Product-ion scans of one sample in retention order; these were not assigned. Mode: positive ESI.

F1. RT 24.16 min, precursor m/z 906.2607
1. 147.066 : 8
2. 149.045 : 40
3. 167.056 : 6
4. 207.033 : 9
5. 221.085 : 61
6. 225.044 : 37
7. 239.096 : 22
8. 267.000 : 10
9. 281.052 : 45
10. 285.010 : 26
11. 299.063 : 37
12. 341.019 : 70
13. 344.978 : 7
14. 355.071 : 100
15. 359.030 : 62
16. 400.986 : 17
17. 415.038 : 19
18. 429.090 : 30

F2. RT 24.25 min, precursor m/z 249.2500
1. 118.151 : 30
2. 132.116 : 100
3. 231.145 : 15

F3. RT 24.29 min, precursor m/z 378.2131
1. 92.031 : 63
2. 99.044 : 100
3. 101.059 : 82
4. 113.060 : 62
5. 115.075 : 72
6. 123.117 : 74
7. 136.112 : 60
8. 318.011 : 64
9. 360.261 : 80
10. 360.329 : 60

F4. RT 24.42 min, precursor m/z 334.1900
1. 97.050 : 18
2. 99.063 : 13
3. 101.125 : 22
4. 108.995 : 13
5. 113.119 : 15
6. 115.039 : 21
7. 149.034 : 11
8. 157.035 : 13
9. 169.065 : 19
10. 171.127 : 16
11. 203.157 : 11
12. 215.125 : 50
13. 275.220 : 11
14. 292.994 : 9
15. 298.310 : 11
16. 299.242 : 16
17. 316.138 : 86
18. 317.149 : 100

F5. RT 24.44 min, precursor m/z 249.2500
1. 118.124 : 28
2. 132.112 : 100
3. 231.178 : 13

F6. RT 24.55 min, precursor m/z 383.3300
1. 123.028 : 9
2. 157.162 : 11
3. 163.162 : 9
4. 183.145 : 10
5. 209.070 : 7
6. 223.154 : 7
7. 247.312 : 10
8. 253.096 : 16
9. 281.200 : 8
10. 295.151 : 14
11. 309.145 : 8
12. 311.295 : 21
13. 312.358 : 8
14. 323.242 : 25
15. 327.078 : 31
16. 337.211 : 9
17. 347.234 : 9
18. 365.288 : 100

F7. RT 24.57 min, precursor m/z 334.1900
1. 99.125 : 17
2. 125.163 : 7
3. 131.051 : 18
4. 149.166 : 10
5. 167.137 : 10
6. 169.169 : 20
7. 171.053 : 20
8. 215.160 : 36
9. 246.231 : 13
10. 249.244 : 9
11. 270.875 : 10
12. 274.001 : 24
13. 276.193 : 7
14. 288.178 : 9
15. 290.222 : 6
16. 299.157 : 23
17. 316.187 : 100
18. 317.134 : 99

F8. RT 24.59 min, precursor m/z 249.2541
1. 118.121 : 32
2. 132.122 : 100
3. 231.135 : 14

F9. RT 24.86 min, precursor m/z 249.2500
1. 118.107 : 29
2. 132.085 : 100
3. 231.142 : 15

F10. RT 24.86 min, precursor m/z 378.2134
1. 97.065 : 99
2. 99.044 : 100
3. 101.059 : 58
4. 107.032 : 51
5. 113.061 : 64
6. 121.101 : 55
7. 123.081 : 81
8. 130.009 : 62
9. 141.091 : 87
10. 141.856 : 52
11. 157.963 : 56
12. 225.868 : 53
13. 275.163 : 54
14. 318.166 : 52
15. 332.669 : 54
16. 360.123 : 54
17. 360.194 : 69
18. 360.295 : 74

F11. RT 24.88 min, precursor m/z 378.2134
1. 97.123 : 16
2. 99.135 : 23
3. 115.141 : 21
4. 157.090 : 20
5. 195.146 : 14
6. 248.208 : 10
7. 290.294 : 15
8. 315.283 : 7
9. 317.361 : 8
10. 318.176 : 33
11. 319.101 : 12
12. 320.200 : 13
13. 334.085 : 10
14. 341.907 : 15
15. 343.225 : 17
16. 349.942 : 11
17. 360.250 : 93
18. 361.185 : 100

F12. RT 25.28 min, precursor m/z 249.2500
1. 118.145 : 28
2. 132.124 : 100
3. 231.120 : 14

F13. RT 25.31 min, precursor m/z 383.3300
1. 109.107 : 6
2. 123.046 : 8
3. 137.074 : 5
4. 157.119 : 8
5. 163.127 : 8
6. 223.159 : 6
7. 239.283 : 8
8. 247.187 : 10
9. 253.207 : 15
10. 267.184 : 6
11. 281.181 : 5
12. 295.120 : 13
13. 309.283 : 6
14. 323.225 : 21
15. 325.248 : 7
16. 327.109 : 27
17. 337.335 : 8
18. 365.266 : 100

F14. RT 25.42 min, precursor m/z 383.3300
1. 123.052 : 7
2. 137.069 : 6
3. 157.178 : 10
4. 163.210 : 9
5. 181.181 : 7
6. 209.126 : 7
7. 239.285 : 8
8. 247.307 : 11
9. 251.163 : 7
10. 253.150 : 15
11. 295.239 : 14
12. 309.168 : 10
13. 323.117 : 24
14. 325.213 : 8
15. 327.085 : 31
16. 337.314 : 8
17. 347.287 : 10
18. 365.309 : 100

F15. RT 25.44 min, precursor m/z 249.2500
1. 118.095 : 28
2. 132.161 : 100
3. 231.120 : 14

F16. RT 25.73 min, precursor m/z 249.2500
1. 118.131 : 29
2. 132.128 : 100
3. 231.169 : 13

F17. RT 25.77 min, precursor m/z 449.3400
1. 142.152 : 9
2. 289.149 : 6
3. 290.171 : 11
4. 291.227 : 17
5. 309.266 : 9
6. 335.165 : 34
7. 361.378 : 10
8. 363.709 : 7
9. 369.371 : 6
10. 387.287 : 10
11. 389.183 : 38
12. 391.225 : 18
13. 403.384 : 11
14. 405.282 : 8
15. 413.265 : 18
16. 430.447 : 7
17. 431.329 : 100
18. 432.319 : 30

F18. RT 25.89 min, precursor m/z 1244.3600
1. 467.522 : 24
2. 526.223 : 19
3. 743.706 : 15
4. 1010.585 : 19
5. 1012.344 : 24
6. 1016.492 : 15
7. 1042.216 : 18
8. 1113.094 : 36
9. 1144.558 : 16
10. 1159.163 : 17
11. 1170.537 : 21
12. 1201.879 : 20
13. 1207.159 : 27
14. 1207.896 : 16
15. 1209.066 : 23
16. 1226.207 : 94
17. 1227.117 : 100
18. 1242.813 : 18

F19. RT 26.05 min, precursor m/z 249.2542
1. 118.107 : 29
2. 132.108 : 100
3. 231.118 : 12

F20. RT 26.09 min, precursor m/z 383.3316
1. 123.042 : 9
2. 137.158 : 8
3. 157.100 : 14
4. 163.127 : 12
5. 239.146 : 9
6. 247.243 : 11
7. 251.109 : 7
8. 253.146 : 19
9. 269.147 : 7
10. 271.171 : 6
11. 295.176 : 13
12. 309.227 : 8
13. 323.297 : 21
14. 327.091 : 41
15. 337.250 : 9
16. 347.127 : 9
17. 365.276 : 100
18. 366.320 : 6

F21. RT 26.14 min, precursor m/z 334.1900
1. 101.127 : 11
2. 109.108 : 10
3. 115.116 : 10
4. 131.054 : 9
5. 141.174 : 9
6. 169.131 : 11
7. 171.141 : 14
8. 187.165 : 10
9. 209.048 : 8
10. 215.078 : 66
11. 257.046 : 11
12. 274.215 : 22
13. 276.227 : 10
14. 288.324 : 10
15. 292.258 : 11
16. 299.161 : 29
17. 316.176 : 85
18. 317.225 : 100

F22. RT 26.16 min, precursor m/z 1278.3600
1. 281.051 : 41
2. 281.931 : 12
3. 283.008 : 9
4. 299.001 : 9
5. 325.011 : 13
6. 340.963 : 27
7. 341.938 : 9
8. 355.025 : 98
9. 356.046 : 42
10. 357.092 : 32
11. 358.972 : 10
12. 429.101 : 100
13. 430.130 : 50
14. 431.035 : 35
15. 503.030 : 54
16. 504.095 : 39
17. 505.148 : 32
18. 1261.356 : 18

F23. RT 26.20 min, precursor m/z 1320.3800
1. 778.421 : 26
2. 845.301 : 28
3. 920.253 : 23
4. 922.862 : 23
5. 956.064 : 23
6. 1004.045 : 22
7. 1060.934 : 25
8. 1184.917 : 34
9. 1202.348 : 29
10. 1218.362 : 21
11. 1256.546 : 20
12. 1257.512 : 23
13. 1259.424 : 37
14. 1260.888 : 24
15. 1278.911 : 49
16. 1285.243 : 42
17. 1302.378 : 100
18. 1303.220 : 73

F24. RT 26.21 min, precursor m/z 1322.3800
1. 849.971 : 18
2. 995.769 : 14
3. 1040.008 : 21
4. 1050.747 : 24
5. 1192.976 : 19
6. 1220.456 : 16
7. 1228.211 : 16
8. 1232.365 : 18
9. 1246.299 : 15
10. 1259.450 : 27
11. 1260.307 : 17
12. 1262.219 : 56
13. 1277.061 : 18
14. 1278.792 : 20
15. 1279.648 : 17
16. 1286.032 : 32
17. 1303.935 : 100
18. 1304.996 : 50

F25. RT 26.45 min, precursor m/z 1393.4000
1. 481.191 : 32
2. 988.003 : 41
3. 1028.972 : 24
4. 1141.982 : 24
5. 1306.179 : 44
6. 1307.822 : 54
7. 1330.625 : 28
8. 1332.803 : 22
9. 1333.851 : 100
10. 1334.816 : 38
11. 1339.967 : 22
12. 1348.453 : 38
13. 1352.787 : 26
14. 1355.566 : 30
15. 1357.184 : 44
16. 1375.185 : 39
17. 1376.183 : 29
18. 1377.026 : 34

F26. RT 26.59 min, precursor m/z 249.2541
1. 118.105 : 28
2. 132.122 : 100
3. 231.264 : 11

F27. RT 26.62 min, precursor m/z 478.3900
1. 337.211 : 10
2. 389.409 : 10
3. 391.288 : 9
4. 393.189 : 9
5. 415.194 : 8
6. 417.443 : 12
7. 418.265 : 34
8. 419.201 : 35
9. 420.219 : 18
10. 421.246 : 17
11. 433.357 : 8
12. 434.292 : 10
13. 435.103 : 12
14. 442.373 : 9
15. 443.256 : 21
16. 459.519 : 28
17. 460.367 : 81
18. 461.293 : 100

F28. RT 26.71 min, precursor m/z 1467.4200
1. 1162.050 : 51
2. 1187.795 : 13
3. 1399.055 : 34
4. 1400.455 : 24
5. 1404.901 : 30
6. 1407.265 : 40
7. 1408.906 : 15
8. 1410.122 : 32
9. 1419.381 : 100
10. 1419.989 : 67
11. 1431.629 : 90
12. 1436.235 : 50
13. 1449.199 : 68
14. 1450.078 : 72
15. 1451.236 : 60
16. 1452.230 : 19
17. 1464.977 : 39

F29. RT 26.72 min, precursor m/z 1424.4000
1. 324.985 : 14
2. 341.066 : 29
3. 355.057 : 71
4. 359.072 : 5
5. 369.214 : 5
6. 415.111 : 7
7. 429.110 : 100
8. 503.038 : 49
9. 576.962 : 7

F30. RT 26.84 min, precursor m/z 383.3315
1. 123.144 : 8
2. 137.162 : 7
3. 157.112 : 10
4. 239.207 : 10
5. 251.232 : 6
6. 253.137 : 12
7. 271.316 : 8
8. 281.227 : 6
9. 295.128 : 11
10. 309.248 : 7
11. 323.176 : 21
12. 325.212 : 9
13. 327.103 : 37
14. 337.348 : 7
15. 347.236 : 7
16. 364.374 : 6
17. 365.311 : 100
18. 366.299 : 8

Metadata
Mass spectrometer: LTQ Velos ETD
This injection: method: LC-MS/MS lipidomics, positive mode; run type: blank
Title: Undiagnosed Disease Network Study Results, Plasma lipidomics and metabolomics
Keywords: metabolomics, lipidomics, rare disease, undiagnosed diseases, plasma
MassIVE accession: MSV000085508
